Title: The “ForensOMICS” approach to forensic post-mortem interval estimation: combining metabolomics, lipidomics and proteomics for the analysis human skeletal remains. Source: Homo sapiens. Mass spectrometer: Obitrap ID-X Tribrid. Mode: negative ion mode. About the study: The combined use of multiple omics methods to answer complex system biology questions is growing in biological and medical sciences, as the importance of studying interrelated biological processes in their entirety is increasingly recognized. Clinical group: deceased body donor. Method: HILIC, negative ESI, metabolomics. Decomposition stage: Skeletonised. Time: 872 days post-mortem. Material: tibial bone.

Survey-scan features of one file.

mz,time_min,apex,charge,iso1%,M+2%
527.288,2.78,1.4e5,-,-,-
494.358,2.78,1.3e5,-,-,-
402.284,2.78,1.2e5,-,-,-
561.664,2.78,1.2e5,-,-,-
614.447,2.78,1.1e5,-,-,-
467.237,2.78,1.1e5,-,-,-
1129.881,2.78,1.0e5,-,-,-
1106.885,2.78,1.0e5,-,-,-
749.556,2.78,1.0e5,-,-,-
902.675,2.78,9.7e4,-,-,-
920.695,2.78,9.6e4,-,-,-
480.376,2.78,9.5e4,-,-,-
422.111,2.78,9.1e4,-,-,-
432.277,2.78,9.0e4,-,-,-
569.263,2.78,8.2e4,-,-,-
638.406,2.78,7.7e4,-,-,-
452.310,2.78,7.2e4,-,-,-
469.272,2.78,7.0e4,-,-,-
618.350,2.78,6.6e4,-,-,-
499.283,2.79,3.1e5,1,24,-
383.290,2.79,3.0e5,1,30,-
399.250,2.79,2.6e5,-,-,-
776.511,2.79,2.3e5,1,64,-
374.130,2.79,1.9e5,-,-,-
495.313,2.79,1.9e5,-,-,-
640.464,2.79,1.8e5,-,-,-
492.404,2.79,1.6e5,-,-,-
353.162,2.79,1.6e5,-,-,-
451.309,2.79,1.4e5,-,-,-
596.415,2.79,1.2e5,-,-,-
570.337,2.79,1.2e5,-,-,-
679.512,2.79,1.1e5,-,-,-
477.156,2.79,1.1e5,-,-,-
480.404,2.79,9.8e4,-,-,-
674.499,2.79,9.4e4,-,-,-
423.143,2.79,9.2e4,-,-,-
462.320,2.79,9.2e4,-,-,-
461.220,2.79,9.1e4,-,-,-
901.674,2.79,8.5e4,-,-,-
403.321,2.79,8.5e4,-,-,-
